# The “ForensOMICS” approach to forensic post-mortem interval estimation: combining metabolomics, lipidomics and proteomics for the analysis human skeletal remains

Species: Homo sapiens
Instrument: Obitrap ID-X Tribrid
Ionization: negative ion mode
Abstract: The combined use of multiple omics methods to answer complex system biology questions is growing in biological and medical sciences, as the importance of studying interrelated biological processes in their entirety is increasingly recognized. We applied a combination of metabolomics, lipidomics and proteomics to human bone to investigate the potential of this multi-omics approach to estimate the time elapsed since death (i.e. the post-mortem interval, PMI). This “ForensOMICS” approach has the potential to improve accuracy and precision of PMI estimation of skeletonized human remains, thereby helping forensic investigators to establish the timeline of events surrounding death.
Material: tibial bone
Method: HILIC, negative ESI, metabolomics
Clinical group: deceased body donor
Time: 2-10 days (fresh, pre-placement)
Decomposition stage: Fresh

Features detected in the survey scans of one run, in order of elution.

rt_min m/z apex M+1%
9.12 629.489 5.0e4 -
9.12 640.522 5.0e4 -
9.12 1064.760 3.9e4 -
9.12 905.664 3.9e4 -
9.12 1025.694 3.5e4 -
9.12 529.460 3.2e4 -
9.13 880.659 1.6e5 56
9.13 1011.758 1.5e5 -
9.13 709.541 1.4e5 41
9.13 959.712 1.4e5 58
9.13 1022.743 6.8e4 -
9.13 917.706 5.8e4 68
9.14 655.505 1.6e5 49
9.14 955.703 1.6e5 -
9.14 901.673 1.1e5 65
9.14 1041.757 9.1e4 -
9.14 682.526 7.8e4 -
9.14 842.642 7.7e4 -
9.14 1089.726 4.9e4 -
9.14 708.546 4.7e4 -
9.14 1101.871 4.4e4 -
9.14 767.578 4.0e4 -
9.14 477.342 3.7e4 -
9.14 1052.718 3.5e4 -
9.14 989.581 3.5e4 -
9.15 986.736 8.0e4 -
9.15 1129.727 5.0e4 -
9.15 760.615 4.5e4 -
9.15 889.674 3.5e4 73
9.16 726.622 9.2e4 56
9.16 836.659 6.0e4 -
9.16 885.646 4.3e4 -
9.17 871.687 1.7e5 58
9.17 868.656 1.1e5 -
9.17 922.656 5.0e4 -
9.17 626.570 3.2e4 -
9.18 1019.779 1.2e5 -
9.18 1040.744 4.7e4 -
9.18 759.612 4.5e4 -
9.18 1130.732 3.4e4 -
9.19 927.687 1.0e5 -
9.19 1057.711 5.6e4 -
9.19 596.560 4.3e4 -
9.19 845.638 3.4e4 79
9.20 1103.711 6.4e4 -
9.20 696.612 6.3e4 55
9.20 910.704 4.7e4 -
9.20 897.646 4.2e4 -
9.20 779.639 3.2e4 -
9.21 1024.759 1.1e5 -
9.21 749.628 4.8e4 43
9.22 1004.721 1.2e5 -
9.22 1123.713 4.5e4 -
9.22 818.622 4.4e4 75
9.22 789.622 4.0e4 -
9.23 896.641 8.2e4 -
9.23 1058.714 4.3e4 -
9.25 1107.722 8.3e4 -
9.25 1049.786 7.6e4 70
9.25 1079.697 5.0e4 -
9.25 1121.695 3.2e4 -
9.26 1033.710 1.3e5 87
9.26 1113.736 9.0e4 80
9.26 840.563 7.9e4 -
9.26 1091.740 7.1e4 64
9.26 1065.723 7.0e4 69
9.26 1042.761 6.0e4 -
9.26 1043.778 6.0e4 -
9.26 1105.715 4.2e4 -
9.26 1101.699 4.2e4 -
9.26 839.618 3.8e4 -
9.27 928.691 6.2e4 -
9.27 1083.724 4.2e4 -
9.27 640.623 3.9e4 -
9.27 677.582 3.6e4 -
9.27 988.792 3.2e4 -
9.28 1059.728 1.6e5 71
9.28 1108.725 6.0e4 -
9.28 592.562 3.3e4 -
9.29 706.557 1.0e5 32
9.29 752.548 9.2e4 -
9.29 1044.736 7.5e4 -
9.29 1017.707 5.3e4 99
9.29 1127.714 4.8e4 -
9.29 1111.719 3.9e4 -
9.29 899.703 3.5e4 -
9.29 1106.715 3.2e4 -
9.31 758.589 1.6e5 41
9.31 700.607 3.6e4 -
9.32 804.579 1.6e5 44
9.32 1043.732 1.2e5 -
9.32 693.538 1.1e5 -
9.32 674.607 7.7e4 58
9.32 995.714 7.3e4 -
9.32 644.593 5.8e4 -
9.32 729.613 5.4e4 54
9.32 798.591 3.7e4 -
9.32 751.500 3.2e4 -
9.33 670.597 3.6e4 -
9.34 953.706 9.5e4 64
9.34 732.574 8.8e4 -
9.34 852.662 7.7e4 -
9.34 898.701 6.5e4 -
9.34 779.637 6.4e4 -
9.34 981.643 4.7e4 52
9.34 900.693 3.9e4 -
9.34 703.597 3.9e4 -
9.35 779.566 7.6e4 -
9.35 778.562 6.9e4 -
9.35 975.628 6.9e4 65
9.35 1005.765 4.0e4 -
9.36 1069.746 4.4e4 -
9.36 1036.773 4.1e4 -
9.36 785.648 3.4e4 -
9.39 492.897 3.8e4 -
9.40 881.705 8.5e4 -
9.40 1041.715 5.7e4 -
9.40 1076.762 4.4e4 -
9.40 406.305 3.1e4 -
9.42 811.627 7.2e4 60
9.43 514.891 1.6e5 -
9.43 867.646 1.5e5 -
9.43 869.646 5.1e4 -
9.43 1037.784 5.0e4 -
9.43 915.694 4.5e4 -
9.43 394.890 4.1e4 -
9.44 937.733 5.1e4 -
9.44 882.709 4.9e4 -
9.44 1042.715 3.6e4 -
9.44 1077.771 3.2e4 -
9.44 980.731 3.2e4 -
9.44 985.752 9.2e4 -
9.44 1068.736 4.2e4 -
9.44 633.341 3.3e4 -
9.44 709.361 3.1e4 -
9.47 650.866 4.3e4 -
9.48 1006.796 1.2e5 -
9.48 819.669 9.4e4 51
9.48 740.638 7.6e4 45
9.48 1012.769 7.3e4 62
9.48 430.926 3.6e4 -
9.49 939.748 8.5e4 55
9.49 984.753 6.6e4 -
9.49 374.905 4.7e4 -
9.49 1073.781 4.1e4 53
9.49 498.846 4.0e4 -
9.49 913.688 3.6e4 -
9.50 1043.773 8.2e4 71
9.50 874.695 4.9e4 49
9.50 723.611 3.9e4 -
9.51 1026.766 1.5e5 91
9.51 1086.728 1.1e5 68
9.51 700.599 8.7e4 45
9.51 760.524 5.0e4 -
9.51 1038.787 3.5e4 -
9.52 749.628 5.1e4 37
9.52 714.415 4.6e4 -
9.53 693.620 6.1e4 -
9.53 637.322 3.5e4 -
9.54 684.612 1.3e5 43
9.55 847.686 6.3e4 -
9.55 910.656 3.6e4 -
9.55 964.754 3.5e4 -
9.55 938.736 3.1e4 -
9.56 668.573 1.7e5 59
9.56 695.592 5.4e4 -
9.56 708.613 4.3e4 -
9.56 1050.787 3.5e4 -
9.57 983.758 1.3e5 -
9.57 919.671 7.7e4 86
9.57 638.832 3.3e4 -
9.58 919.597 4.5e4 -
9.58 746.589 3.6e4 -
9.60 885.704 1.3e5 64
9.60 985.750 1.1e5 61
9.60 1063.758 8.1e4 64
9.60 682.596 6.3e4 43
9.60 720.570 4.9e4 -
9.60 714.623 4.8e4 -
9.61 1021.786 1.5e5 -
9.61 642.557 1.4e5 43
9.61 704.618 6.5e4 36
9.61 1078.825 4.3e4 -
9.61 636.591 3.6e4 -
9.61 1045.697 3.4e4 -
9.61 1035.725 3.3e4 -
9.61 790.404 3.2e4 -
9.63 1017.798 1.7e5 79
9.63 974.665 3.6e4 -
9.64 1028.779 9.1e4 -
9.64 876.676 4.2e4 -
9.65 799.663 1.6e5 56
9.65 917.647 8.2e4 70
9.65 1063.649 7.7e4 65
9.65 839.659 6.9e4 59
9.65 730.524 4.7e4 -
9.65 1131.636 3.2e4 -
9.66 1047.764 1.5e5 58
9.66 1057.632 9.6e4 74
9.66 872.679 6.6e4 58
9.66 945.736 4.1e4 -
9.67 713.413 8.2e4 -
9.67 973.664 7.2e4 -
9.67 983.733 6.8e4 72
9.67 865.674 4.1e4 -
9.68 997.779 1.3e5 -
9.68 819.669 1.1e5 50
9.68 1125.619 5.8e4 50
9.68 1037.735 3.4e4 -
9.68 1193.606 3.2e4 -
9.68 987.746 3.2e4 -
9.68 998.681 3.1e4 -
9.69 1004.779 1.4e5 -
9.69 985.755 7.6e4 -
9.69 892.692 4.1e4 -
9.69 1049.780 4.1e4 -
9.69 771.636 5.5e4 50
9.69 1115.750 3.9e4 -
9.70 971.758 6.4e4 -
9.70 854.676 3.2e4 -
9.72 1022.790 1.1e5 -
9.72 1051.795 5.1e4 94
9.72 1046.752 3.8e4 -
9.73 899.712 6.2e4 54
9.73 919.597 5.9e4 -
9.73 681.505 5.4e4 -
9.73 891.689 5.0e4 -
9.73 759.613 3.8e4 -
9.73 648.591 3.3e4 -
9.73 377.243 3.1e4 -
9.74 452.921 1.1e5 -
9.74 1029.789 7.7e4 -
9.74 644.849 6.4e4 -
9.74 877.552 6.3e4 -
9.74 1077.820 5.1e4 -
9.74 998.783 3.6e4 -
9.75 917.705 1.2e5 -
9.75 368.888 9.0e4 -
9.75 759.522 9.0e4 -
9.75 504.862 5.4e4 -
9.75 781.568 3.9e4 -
9.75 711.557 3.7e4 -
9.75 492.897 3.6e4 -
9.75 1075.797 3.4e4 -
9.75 1073.781 3.4e4 86
9.75 491.316 3.3e4 -
9.76 582.878 9.2e4 -
9.76 802.584 6.4e4 -
9.76 520.908 6.0e4 -
9.76 853.672 5.1e4 -
9.76 442.892 4.4e4 -
9.76 744.625 3.9e4 59
9.76 712.836 3.3e4 -
9.76 868.634 3.2e4 -
9.77 754.654 1.2e5 54
9.77 944.725 6.2e4 -
9.77 436.875 6.0e4 -
9.77 1062.747 3.2e4 -
9.78 918.708 6.6e4 -
9.78 839.617 3.7e4 -
9.78 909.684 3.2e4 -
9.81 924.672 1.1e5 30
9.81 846.655 8.0e4 -
9.81 870.665 7.0e4 -
9.81 724.643 4.3e4 68
9.81 1069.742 3.3e4 49
9.81 1031.806 3.2e4 -
9.82 873.703 1.4e5 64
9.82 943.724 1.1e5 -
9.82 1053.799 4.5e4 -
9.82 654.602 4.3e4 -
9.82 735.543 3.9e4 -
9.83 624.591 4.9e4 -
9.83 804.602 3.3e4 -
9.84 646.609 1.1e5 51
9.84 697.799 6.2e4 -
9.84 687.493 6.1e4 -
9.84 871.661 5.3e4 53
9.84 690.602 4.7e4 61
9.84 848.663 4.1e4 -
9.85 731.628 1.4e5 47
9.85 869.661 1.2e5 -
9.85 822.574 9.5e4 45
9.85 786.626 8.1e4 53
9.85 698.627 7.3e4 55
9.85 728.536 5.5e4 -
9.85 758.594 5.3e4 -
9.85 828.591 5.2e4 51
9.85 726.538 3.6e4 -
9.85 750.576 3.5e4 52
9.85 803.591 3.4e4 -
9.86 981.736 1.6e5 72
9.86 705.596 4.9e4 -
9.88 1104.794 5.3e4 -
9.88 640.578 5.2e4 -
9.90 1077.775 8.1e4 70
9.90 954.739 6.6e4 -
9.90 832.665 3.2e4 -
9.91 728.638 9.6e4 47
9.91 705.612 8.5e4 47
9.91 620.594 8.5e4 40
9.91 796.558 6.0e4 -
9.91 883.719 5.6e4 39
9.91 696.612 5.6e4 40
9.91 732.579 3.6e4 -
9.92 718.633 1.3e5 57
9.92 1030.794 4.6e4 -
9.92 1047.805 3.8e4 -
9.92 671.497 3.2e4 -
9.95 1038.812 8.5e4 -
9.95 898.680 7.3e4 -
9.95 1062.819 6.0e4 -
9.95 1103.791 5.9e4 -
9.95 1046.700 3.8e4 -
9.95 875.707 3.4e4 -
9.96 984.761 1.4e5 -
9.96 1013.794 5.9e4 42
9.96 931.613 4.7e4 -
9.96 758.461 3.9e4 -
9.96 931.628 3.3e4 -
9.96 495.360 3.2e4 -
9.96 536.197 3.4e4 -
9.98 831.653 3.5e4 -
10.01 996.801 8.0e4 -
10.02 824.542 4.8e4 -
10.02 696.604 4.5e4 -
10.02 1039.812 3.2e4 -
10.03 967.778 1.6e5 70
10.03 997.786 5.8e4 68
10.03 1077.831 4.2e4 -
10.03 965.766 3.7e4 -
10.03 1087.799 3.2e4 69
10.03 991.783 4.1e4 -
10.03 1061.778 3.7e4 -
10.04 1023.804 6.8e4 73
10.04 1045.699 6.5e4 -
10.04 717.566 5.9e4 -
10.04 768.670 4.6e4 71
10.04 971.711 3.8e4 45
10.07 693.537 6.8e4 -
10.07 684.604 3.3e4 -
10.08 738.659 9.2e4 54
10.08 915.726 6.8e4 -
10.08 894.708 4.7e4 -
10.08 1079.833 4.5e4 -
10.10 996.774 4.7e4 -
10.11 658.589 5.6e4 46
10.11 1049.819 3.1e4 -
10.13 893.706 5.3e4 -
10.13 702.614 3.9e4 -
10.13 981.789 1.4e5 50
10.13 916.729 4.6e4 -
10.14 909.689 4.3e4 79
10.15 742.654 3.9e4 51
10.16 710.628 1.4e5 53
10.16 1008.811 5.5e4 -
10.17 941.738 7.2e4 -
10.18 748.604 1.6e5 39
10.18 700.599 3.8e4 -
10.19 697.607 1.4e5 54
10.19 794.595 9.8e4 -
10.20 887.719 9.5e4 -
10.20 644.849 5.5e4 -
10.20 942.742 3.8e4 -
10.20 650.865 3.3e4 -
10.21 582.878 7.9e4 -
10.22 993.754 9.6e4 -
10.22 871.677 8.5e4 49
10.22 436.875 6.7e4 -
10.22 803.596 5.9e4 55
10.23 995.769 6.8e4 -
10.23 927.743 6.7e4 64
10.23 888.722 5.0e4 -
10.23 504.862 4.9e4 -
10.23 943.736 3.7e4 -
10.25 576.861 1.1e5 -
10.25 1014.805 3.1e4 -
10.26 994.757 6.3e4 -
10.26 971.753 4.7e4 -
10.27 1007.808 7.1e4 -
10.30 719.566 7.3e4 -
10.30 782.685 7.2e4 50
10.30 676.622 3.8e4 44
10.31 939.773 8.1e4 -
10.31 911.749 5.2e4 -
10.31 767.576 4.9e4 -
10.31 915.605 3.5e4 -
10.33 757.461 7.2e4 -
10.35 937.626 1.7e5 74
10.35 394.261 9.5e4 24
10.35 797.506 9.2e4 -
10.35 823.540 7.6e4 -
10.35 867.590 7.2e4 -
10.35 1012.801 5.1e4 -
10.35 1192.924 4.7e4 62
10.35 752.675 4.3e4 67
10.35 1047.710 4.3e4 70
10.35 735.543 3.9e4 -
10.36 865.586 1.6e5 -
10.36 913.604 1.4e5 -
